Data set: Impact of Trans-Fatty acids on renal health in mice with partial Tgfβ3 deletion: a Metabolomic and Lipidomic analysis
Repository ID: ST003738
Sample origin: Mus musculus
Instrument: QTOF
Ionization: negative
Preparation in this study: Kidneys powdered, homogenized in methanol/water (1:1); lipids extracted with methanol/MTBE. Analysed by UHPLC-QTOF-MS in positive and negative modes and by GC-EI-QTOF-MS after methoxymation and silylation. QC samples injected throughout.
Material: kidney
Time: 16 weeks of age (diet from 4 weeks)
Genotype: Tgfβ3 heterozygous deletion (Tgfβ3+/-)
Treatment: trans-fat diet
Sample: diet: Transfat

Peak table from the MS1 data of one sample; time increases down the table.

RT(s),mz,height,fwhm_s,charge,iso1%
879,92.923,1.0e3,69,-,-
879,915.592,9.0e2,14,-,-
881,904.542,1.5e3,27,-,-
881,880.537,1.4e3,30,-,-
881,1014.042,1.2e3,12,-,-
882,964.548,2.8e3,27,1,56
882,820.544,1.2e3,61,-,-
882,992.537,1.1e3,13,-,-
882,327.232,9.6e2,6,-,-
882,1037.475,9.4e2,34,-,-
883,882.487,2.9e3,14,-,-
883,953.526,9.2e2,19,-,-
884,893.551,1.7e3,22,-,-
884,891.438,1.5e3,15,-,-
884,1029.521,1.4e3,33,-,-
884,702.541,1.1e3,35,-,-
884,998.505,1.1e3,35,-,-
884,864.571,9.8e2,18,-,-
884,127.870,9.6e2,27,-,-
884,854.501,9.1e2,9,-,-
885,988.548,2.9e3,24,1,59
885,892.445,2.1e3,16,-,-
885,818.547,1.7e3,38,-,-
885,842.547,1.5e3,32,-,-
885,1005.523,1.4e3,34,-,-
885,1056.535,1.0e3,28,1,66
885,1032.533,9.8e2,69,1,68
885,728.523,9.4e2,13,-,-
886,808.594,1.7e3,12,-,-
886,140.900,9.6e2,34,-,-
886,166.042,9.2e2,71,-,-
887,759.561,1.9e3,20,1,68
887,841.579,1.3e3,24,-,-
887,902.578,1.1e3,39,1,64
887,859.572,1.1e3,15,-,-
887,235.926,1.1e3,35,-,-
890,840.582,2.7e3,23,-,-
890,816.573,2.5e3,22,1,55
892,858.493,3.3e3,14,-,-
892,867.437,1.9e3,16,-,-
892,634.541,1.1e3,16,-,-
892,1004.044,1.1e3,12,-,-
893,868.441,2.4e3,15,-,-
893,852.485,1.4e3,18,-,-
893,853.473,9.9e2,11,-,-
894,982.522,2.7e3,62,1,57
894,937.539,8.7e2,27,-,-
894,927.486,8.7e2,8,-,-
895,859.502,1.7e3,10,-,-
895,1041.546,9.5e2,31,-,-
895,156.894,9.4e2,13,-,-
896,777.561,3.1e3,27,-,-
896,1050.507,1.2e3,57,-,-
896,160.893,9.8e2,18,-,-
896,1035.519,9.7e2,12,-,-
898,830.496,3.5e3,36,1,59
898,795.543,2.3e3,33,-,-
898,966.539,1.9e3,41,1,78
898,1013.528,1.8e3,31,1,81
898,1009.541,1.2e3,42,-,-
898,1040.539,1.2e3,43,-,-
898,912.542,9.8e2,8,-,-
899,977.515,1.1e3,55,1,65
899,875.571,1.0e3,41,-,-
900,846.439,1.1e3,43,1,76
900,951.508,1.1e3,44,-,-
900,270.971,1.1e3,46,-,-
901,745.554,3.0e3,49,-,-
901,796.538,2.1e3,34,-,-
901,235.926,1.0e3,9,-,-
901,1018.494,9.6e2,37,-,-
901,248.969,9.3e2,44,-,-
901,930.534,8.8e2,21,-,-
903,935.531,1.1e3,22,-,-
904,165.938,8.8e2,41,-,-
905,973.557,2.3e3,31,-,-
905,701.529,1.3e3,26,-,-
905,777.605,1.3e3,20,-,-
905,929.536,1.3e3,18,-,-
905,1089.506,9.4e2,29,-,-
906,977.132,1.9e3,59,1,92
906,1022.523,1.7e3,24,-,-
906,984.469,1.5e3,18,-,-
906,225.007,1.5e3,72,-,-
906,816.617,1.3e3,13,1,54
906,1015.519,1.2e3,49,1,96
907,981.523,2.4e3,35,-,-
907,1002.517,1.3e3,41,-,-
907,824.579,1.2e3,32,1,56
908,985.469,2.0e3,25,1,58
908,950.506,1.8e3,33,-,-
908,1008.536,1.5e3,80,-,-
909,1021.522,2.7e3,22,-,-
909,934.527,1.9e3,39,-,-
909,942.551,1.3e3,37,-,-
909,1030.475,1.2e3,21,-,-
909,919.553,9.1e2,46,-,-
910,864.554,1.3e3,19,-,-
910,1052.459,1.2e3,22,1,95
910,890.537,1.1e3,48,-,-
